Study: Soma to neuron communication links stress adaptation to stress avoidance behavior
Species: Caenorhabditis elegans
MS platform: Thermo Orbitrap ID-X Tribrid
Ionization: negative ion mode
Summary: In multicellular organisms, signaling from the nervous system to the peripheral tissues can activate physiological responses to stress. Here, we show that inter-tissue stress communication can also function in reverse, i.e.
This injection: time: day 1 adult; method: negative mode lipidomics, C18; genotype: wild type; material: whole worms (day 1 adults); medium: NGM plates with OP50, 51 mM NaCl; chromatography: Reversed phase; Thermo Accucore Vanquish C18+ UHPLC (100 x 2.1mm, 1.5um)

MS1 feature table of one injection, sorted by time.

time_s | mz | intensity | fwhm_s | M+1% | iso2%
1059 | 848.6167 | 1.9e5 | 6 | - | -
1059 | 594.5820 | 1.8e5 | 6 | - | -
1059 | 630.5594 | 1.6e5 | 6 | - | -
1059 | 283.1551 | 1.2e5 | 201 | - | -
1059 | 287.1499 | 1.1e5 | 62 | - | -
1059 | 708.5754 | 1.0e5 | 6 | - | -
1059 | 736.6079 | 8.9e4 | 12 | - | -
1060 | 873.7056 | 5.0e5 | 8 | - | -
1060 | 687.5569 | 3.9e5 | 6 | - | -
1060 | 769.6191 | 3.1e5 | 6 | - | -
1060 | 828.6016 | 2.6e5 | 6 | - | -
1060 | 704.5960 | 2.6e5 | 6 | - | -
1060 | 722.6300 | 2.1e5 | 6 | - | -
1060 | 782.6097 | 1.7e5 | 8 | - | -
1060 | 692.6196 | 1.5e5 | 12 | 56 | -
1060 | 459.2231 | 9.6e4 | 169 | - | -
1060 | 457.2077 | 6.8e4 | 30 | - | -
1062 | 624.5927 | 5.1e5 | 8 | 49 | -
1062 | 687.5885 | 4.6e5 | 6 | - | -
1062 | 856.6874 | 2.7e5 | 6 | 60 | -
1062 | 868.6036 | 2.6e5 | 9 | 61 | -
1062 | 826.6754 | 2.5e5 | 8 | - | -
1062 | 838.5930 | 2.4e5 | 8 | - | -
1062 | 890.6754 | 1.2e5 | 8 | - | -
1062 | 395.1919 | 7.2e4 | 157 | - | -
1064 | 824.6162 | 5.3e5 | 6 | 51 | -
1064 | 732.5905 | 1.8e5 | 5 | - | -
1064 | 529.4628 | 8.9e4 | 56 | - | -
1064 | 369.2643 | 7.2e4 | 23 | - | -
1064 | 434.2109 | 5.2e4 | 30 | - | -
1065 | 666.6414 | 5.3e5 | 6 | - | -
1065 | 752.6404 | 4.0e5 | 8 | 42 | 29
1065 | 890.8534 | 3.2e5 | 8 | - | -
1065 | 756.5430 | 3.1e5 | 6 | 52 | -
1065 | 695.5943 | 1.7e5 | 8 | - | -
1065 | 764.5693 | 1.6e5 | 6 | - | -
1065 | 775.5413 | 1.4e5 | 6 | - | -
1065 | 690.6143 | 1.3e5 | 8 | - | -
1065 | 710.6293 | 7.7e4 | 6 | - | -
1065 | 355.2486 | 6.4e4 | 27 | - | -
1065 | 419.2647 | 6.1e4 | 55 | - | -
1065 | 390.1847 | 5.9e4 | 56 | - | -
1067 | 782.6507 | 4.9e5 | 8 | 55 | -
1067 | 649.5888 | 4.7e5 | 8 | 49 | -
1067 | 1336.2222 | 2.9e5 | 6 | - | -
1067 | 724.6094 | 2.0e5 | 12 | - | -
1067 | 862.8220 | 1.9e5 | 6 | - | -
1067 | 303.1448 | 1.5e5 | 190 | - | -
1067 | 740.6405 | 1.4e5 | 9 | - | -
1067 | 770.6513 | 1.3e5 | 8 | - | -
1067 | 313.0783 | 1.2e5 | 11 | - | -
1067 | 860.6194 | 1.0e5 | 6 | - | -
1067 | 892.8325 | 1.0e5 | 6 | - | -
1067 | 280.2363 | 8.7e4 | 26 | - | -
1067 | 794.6509 | 7.7e4 | 6 | - | -
1067 | 254.2205 | 7.4e4 | 46 | - | -
1067 | 463.2546 | 7.1e4 | 30 | - | -
1067 | 505.2290 | 7.1e4 | 30 | - | -
1067 | 561.3276 | 6.7e4 | 9 | - | -
1067 | 719.4652 | 5.5e4 | 49 | - | -
1068 | 696.6461 | 3.0e5 | 5 | - | -
1068 | 786.5531 | 2.8e5 | 8 | 44 | -
1068 | 712.6090 | 2.1e5 | 8 | 40 | -
1068 | 726.6256 | 1.7e5 | 12 | - | -
1068 | 725.6061 | 1.6e5 | 8 | - | -
1068 | 920.8638 | 1.5e5 | 8 | - | -
1068 | 764.6402 | 1.1e5 | 6 | - | -
1068 | 728.5595 | 1.0e5 | 32 | - | -
1068 | 443.1920 | 7.4e4 | 46 | - | -
1068 | 399.1657 | 7.2e4 | 58 | - | -
1068 | 317.9766 | 6.8e4 | 46 | - | -
1068 | 391.2334 | 5.9e4 | 43 | - | -
1068 | 523.2757 | 5.6e4 | 11 | - | -
1070 | 696.5415 | 1.2e5 | 11 | - | -
1071 | 755.6398 | 3.9e5 | 6 | 38 | -
1071 | 714.6247 | 2.3e5 | 6 | - | -
1071 | 727.5722 | 1.6e5 | 6 | - | -
1071 | 407.1919 | 1.4e5 | 111 | - | -
1073 | 814.6772 | 3.8e5 | 6 | 63 | -
1073 | 1338.2456 | 3.8e5 | 5 | - | -
1073 | 818.5787 | 3.1e5 | 6 | 40 | -
1073 | 744.6357 | 2.2e5 | 6 | - | -
1073 | 906.7334 | 2.0e5 | 11 | 34 | -
1073 | 842.6713 | 1.6e5 | 6 | 76 | -
1073 | 664.5885 | 1.4e5 | 6 | - | -
1073 | 758.6506 | 1.1e5 | 6 | - | -
1073 | 443.2283 | 9.5e4 | 131 | - | -
1073 | 826.6080 | 8.2e4 | 6 | - | -
1073 | 729.6030 | 8.1e4 | 6 | - | -
1073 | 955.7078 | 5.7e4 | 6 | - | -
1074 | 968.7006 | 4.0e5 | 6 | 56 | -
1074 | 667.5516 | 3.9e5 | 11 | 49 | -
1074 | 889.6722 | 2.1e5 | 6 | 79 | -
1074 | 862.6530 | 1.4e5 | 6 | - | -
1074 | 311.2227 | 9.4e4 | 58 | - | -
1074 | 369.1916 | 6.4e4 | 23 | - | -
1074 | 471.2234 | 6.3e4 | 21 | - | -
1076 | 687.5565 | 4.5e5 | 8 | 55 | -
1076 | 620.5620 | 3.0e5 | 8 | - | -
1076 | 722.6306 | 1.3e5 | 9 | 56 | -
1076 | 694.5981 | 1.2e5 | 9 | - | -
1076 | 840.6084 | 1.1e5 | 12 | - | -
1076 | 345.2279 | 7.7e4 | 58 | - | -
1076 | 360.1742 | 5.3e4 | 12 | - | -
1077 | 255.0873 | 1.2e5 | 195 | - | -
1077 | 269.1757 | 9.0e4 | 88 | - | -
1077 | 732.5906 | 8.5e4 | 6 | - | -
1077 | 413.1814 | 5.8e4 | 58 | - | -
1077 | 369.1553 | 5.4e4 | 15 | - | -
1079 | 259.1186 | 5.2e5 | 27 | 16 | -
1079 | 812.6168 | 3.4e5 | 8 | 56 | 18
1079 | 257.1029 | 3.0e5 | 169 | - | -
1079 | 902.6845 | 2.7e5 | 9 | 59 | -
1079 | 985.7187 | 2.6e5 | 9 | 64 | -
1079 | 719.5828 | 1.9e5 | 11 | - | -
1079 | 315.1811 | 1.3e5 | 88 | - | -
1079 | 906.6915 | 1.1e5 | 6 | 48 | -
1079 | 876.6679 | 1.1e5 | 8 | 63 | -
1079 | 329.1241 | 1.0e5 | 169 | - | -
1079 | 385.1865 | 9.6e4 | 169 | - | -
1079 | 261.0978 | 9.2e4 | 59 | - | -
1079 | 461.2026 | 6.9e4 | 23 | - | -
1079 | 314.0099 | 6.3e4 | 26 | - | -
1079 | 315.1084 | 5.5e4 | 26 | - | -
1079 | 305.1241 | 5.3e4 | 20 | - | -
1079 | 325.2019 | 5.2e4 | 17 | - | -
1080 | 858.7026 | 3.1e5 | 6 | - | -
1080 | 774.6012 | 1.9e5 | 6 | 45 | -
1080 | 579.5720 | 1.5e5 | 6 | - | -
1080 | 285.0980 | 8.0e4 | 59 | - | -
1080 | 357.2280 | 6.5e4 | 24 | - | -
1080 | 339.1447 | 6.1e4 | 21 | - | -
1080 | 757.9643 | 5.9e4 | 14 | - | -
1080 | 290.9687 | 5.9e4 | 21 | - | -
1082 | 743.5827 | 2.3e5 | 8 | - | -
1082 | 696.5970 | 8.1e4 | 9 | - | -
1082 | 327.2176 | 8.0e4 | 47 | - | -
1083 | 327.1449 | 1.2e5 | 168 | - | -
1083 | 305.0230 | 9.3e4 | 17 | - | -
1085 | 707.5825 | 3.4e5 | 11 | - | -
1085 | 935.7426 | 3.1e5 | 8 | 68 | -
1085 | 683.5935 | 2.4e5 | 6 | - | -
1085 | 517.3016 | 9.2e4 | 58 | - | -
1085 | 343.1395 | 9.2e4 | 23 | - | -
1085 | 501.2703 | 7.0e4 | 145 | - | -
1085 | 443.2647 | 7.0e4 | 58 | - | -
1085 | 487.2181 | 5.5e4 | 21 | - | -
1085 | 397.3320 | 5.4e4 | 24 | - | -
1085 | 427.2334 | 5.2e4 | 23 | - | -
1085 | 299.2015 | 5.1e4 | 14 | - | -
1086 | 764.6012 | 5.1e5 | 6 | - | -
1086 | 796.6667 | 2.4e5 | 6 | - | -
1086 | 934.8800 | 2.0e5 | 6 | - | -
1086 | 537.3465 | 9.1e4 | 56 | - | -
1086 | 978.7514 | 8.8e4 | 9 | - | -
1086 | 505.2652 | 8.6e4 | 58 | - | -
1086 | 547.2759 | 7.0e4 | 55 | - | -
1086 | 429.1764 | 6.7e4 | 21 | - | -
1086 | 369.2826 | 6.6e4 | 26 | - | -
1086 | 466.3101 | 6.5e4 | 58 | - | -
1088 | 475.2182 | 9.8e4 | 98 | - | -
1088 | 277.1292 | 8.1e4 | 143 | - | -
1088 | 301.2171 | 6.7e4 | 175 | - | -
1088 | 332.1431 | 6.4e4 | 23 | - | -
1088 | 371.2436 | 6.3e4 | 24 | - | -
1088 | 297.1707 | 6.2e4 | 20 | - | -
1088 | 383.1708 | 5.6e4 | 24 | - | -
1088 | 295.2278 | 5.5e4 | 21 | - | -
1089 | 730.6349 | 5.4e5 | 6 | - | -
1089 | 603.5546 | 1.0e5 | 6 | - | -
1089 | 453.2340 | 5.8e4 | 23 | - | -
1089 | 507.3541 | 5.7e4 | 26 | - | -
1089 | 375.2387 | 5.7e4 | 26 | - | -
1091 | 644.5754 | 5.3e5 | 6 | 47 | -
1091 | 745.6309 | 4.5e5 | 6 | - | -
1091 | 683.6377 | 4.3e5 | 6 | - | -
1091 | 750.6218 | 3.2e5 | 8 | 46 | -
1091 | 654.6041 | 2.9e5 | 8 | - | -
1091 | 882.6194 | 2.7e5 | 6 | 66 | -
1091 | 770.6060 | 2.4e5 | 6 | 52 | -
1091 | 718.6115 | 2.2e5 | 6 | - | -
1091 | 892.8690 | 1.5e5 | 6 | - | -
1091 | 676.6238 | 1.4e5 | 6 | - | -
1091 | 754.6559 | 1.3e5 | 15 | - | -
1091 | 303.1084 | 9.2e4 | 178 | - | -
1091 | 463.3279 | 8.6e4 | 24 | - | -
1091 | 257.1757 | 7.2e4 | 21 | - | -
1091 | 334.1588 | 7.2e4 | 21 | - | -
1091 | 353.1966 | 5.9e4 | 24 | - | -
1091 | 256.1997 | 5.6e4 | 26 | - | -
1091 | 325.1292 | 5.4e4 | 18 | - | -
1091 | 371.2800 | 5.3e4 | 21 | - | -
1092 | 297.2797 | 9.9e4 | 55 | - | -
1092 | 403.2698 | 6.8e4 | 87 | - | -
1094 | 655.5514 | 5.3e5 | 6 | - | -
1094 | 313.0784 | 3.0e5 | 5 | - | -
1095 | 917.7312 | 4.1e5 | 11 | 63 | -
1095 | 1452.2320 | 1.0e5 | 12 | - | -
1095 | 355.2850 | 8.1e4 | 125 | - | -
1095 | 271.0823 | 7.8e4 | 78 | - | -
